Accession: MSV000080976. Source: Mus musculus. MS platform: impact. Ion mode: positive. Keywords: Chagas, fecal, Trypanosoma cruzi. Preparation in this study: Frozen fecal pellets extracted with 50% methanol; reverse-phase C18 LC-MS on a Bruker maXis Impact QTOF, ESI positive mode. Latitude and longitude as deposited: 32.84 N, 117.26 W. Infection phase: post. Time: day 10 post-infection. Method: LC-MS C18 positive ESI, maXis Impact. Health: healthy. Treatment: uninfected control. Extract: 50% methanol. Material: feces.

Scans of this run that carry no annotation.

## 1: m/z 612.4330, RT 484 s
87.0478 (57), 99.0847 (38), 108.0895 (48), 115.0795 (25), 117.0938 (90), 123.1264 (22), 131.0762 (39), 137.1089 (49), 157.1239 (34), 175.1382 (91), 217.1591 (22), 233.1709 (23), 279.2368 (37), 294.1125 (66), 322.1130 (100), 362.1400 (48), 552.6951 (21), 566.3200 (20), 583.3901 (41), 583.9097 (28), 609.3412 (42), 610.3524 (47)

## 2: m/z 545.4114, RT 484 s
117.0947 (4), 175.1367 (3), 543.3666 (15), 545.4034 (100)

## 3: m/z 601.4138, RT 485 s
117.0585 (18), 117.0947 (13), 125.1015 (7), 157.1042 (9), 175.1341 (16), 250.0578 (23), 294.1159 (11), 320.1362 (13), 389.2152 (23), 390.2231 (7), 439.2421 (11), 440.1942 (18), 441.1948 (10), 447.2537 (27), 454.2054 (7), 458.2036 (31), 459.2012 (12), 472.2162 (100), 473.2198 (16), 505.3014 (32), 506.3050 (9), 542.2961 (25), 543.2950 (11), 563.3392 (20), 564.3427 (7), 598.3702 (10), 599.3762 (8), 599.4318 (11)

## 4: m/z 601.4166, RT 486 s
87.0477 (9), 99.0852 (16), 117.0592 (20), 117.0960 (10), 125.1004 (7), 143.1117 (11), 175.1005 (14), 175.1335 (9), 233.1409 (9), 233.1735 (11), 250.0561 (23), 294.1088 (12), 320.1333 (15), 389.2141 (23), 439.2368 (15), 440.1909 (21), 447.2597 (30), 448.2637 (10), 458.2022 (28), 472.2173 (100), 473.2222 (18), 505.2987 (36), 506.3035 (14), 542.2960 (31), 563.3358 (23), 564.3426 (11), 598.3748 (9), 599.4366 (13)

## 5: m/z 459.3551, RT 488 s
95.0912 (7), 97.1063 (5), 109.1061 (7), 121.1046 (8), 123.1218 (4), 135.0833 (4), 135.1192 (7), 137.0971 (6), 145.1044 (4), 149.0991 (9), 162.0256 (5), 163.1158 (4), 163.1502 (5), 165.0950 (100), 166.0966 (12), 177.0939 (15), 189.0938 (5), 191.1098 (18), 203.1086 (10), 204.1136 (6), 205.1257 (13), 219.1401 (4), 231.1402 (7), 233.1562 (4), 395.3355 (4), 413.3430 (8), 441.3376 (5), 457.3511 (24)

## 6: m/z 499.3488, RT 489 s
89.0671 (11), 372.2189 (11), 481.3321 (28), 482.3294 (12), 497.2764 (40), 497.3615 (100)

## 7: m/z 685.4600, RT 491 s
87.0496 (28), 89.0650 (16), 99.0849 (43), 103.0429 (30), 108.0917 (39), 115.0797 (19), 117.0956 (100), 137.1116 (20), 157.1065 (17), 157.1263 (24), 172.0956 (12), 175.1372 (70), 209.1049 (12), 233.1764 (31), 291.2196 (14), 313.1984 (19), 331.2104 (14), 371.2408 (14), 389.2489 (23), 419.2266 (40), 447.2943 (22), 477.2741 (12), 535.3152 (14), 593.3448 (23), 651.4021 (25), 652.3992 (16), 656.4342 (35), 683.4231 (12)

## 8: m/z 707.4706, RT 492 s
99.0832 (15), 103.0436 (18), 115.0796 (20), 117.0955 (100), 131.0752 (25), 133.0887 (12), 157.1262 (53), 175.1377 (64), 233.1775 (31), 255.1570 (11), 319.1751 (12), 389.2544 (23), 405.2205 (18), 447.2921 (13), 463.2484 (16), 521.2944 (17), 563.3788 (14), 579.3477 (15), 637.3742 (16), 667.4334 (12), 678.4556 (36), 695.4191 (17), 696.4247 (15), 704.4202 (16), 704.4645 (28), 705.1253 (12), 705.3742 (25), 705.4527 (27)

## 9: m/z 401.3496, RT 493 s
81.0756 (7), 95.0890 (9), 97.0691 (60), 107.0887 (7), 109.0689 (100), 109.1049 (9), 110.0720 (9), 119.0894 (6), 121.1055 (9), 123.0850 (21), 133.1049 (8), 135.1209 (11), 145.1055 (6), 147.1200 (14), 149.1362 (9), 159.1214 (7), 161.1364 (8), 173.1364 (6), 175.1527 (7), 177.1315 (8), 185.1371 (5), 253.1990 (6), 271.2075 (8), 299.2397 (16), 365.3237 (10), 383.3335 (31), 384.3372 (9), 401.3440 (40)

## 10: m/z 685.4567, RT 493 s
87.0485 (24), 99.0832 (56), 103.0428 (37), 108.0903 (36), 115.0797 (48), 117.0961 (94), 118.0988 (20), 131.0743 (34), 133.0860 (26), 157.1040 (45), 157.1249 (31), 175.1376 (100), 186.1289 (33), 233.1787 (55), 303.1454 (20), 331.2178 (28), 361.1919 (47), 371.2407 (23), 389.2582 (35), 419.2322 (47), 477.2694 (49), 507.3091 (24), 535.3045 (24), 625.4117 (26), 651.3956 (23), 656.4501 (49), 681.4506 (21), 683.4442 (32)

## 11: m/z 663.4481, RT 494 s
81.0365 (16), 87.0495 (25), 99.0830 (25), 103.0425 (33), 108.0907 (50), 115.0790 (33), 117.0955 (91), 157.1038 (15), 157.1258 (37), 175.1381 (72), 233.1799 (29), 291.2220 (19), 317.1638 (17), 331.2148 (31), 375.1988 (29), 389.2558 (26), 433.2375 (33), 447.2983 (24), 491.2876 (26), 549.3250 (16), 607.3712 (31), 634.4265 (56), 634.9396 (29), 638.9910 (18), 660.4610 (41), 661.3499 (18), 661.3890 (17), 661.4659 (100)

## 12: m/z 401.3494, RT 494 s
81.0747 (6), 95.0902 (8), 97.0692 (62), 98.0724 (5), 107.0899 (7), 109.0691 (100), 109.1056 (7), 110.0722 (7), 119.0899 (5), 121.1053 (8), 123.0844 (17), 123.1204 (5), 133.1056 (8), 135.1206 (8), 145.1053 (7), 147.1205 (9), 149.1367 (7), 159.1211 (7), 161.1357 (8), 163.1152 (5), 175.1517 (7), 177.1310 (8), 271.2095 (5), 299.2394 (12), 365.3224 (7), 383.3332 (22), 384.3368 (6), 401.3434 (29)
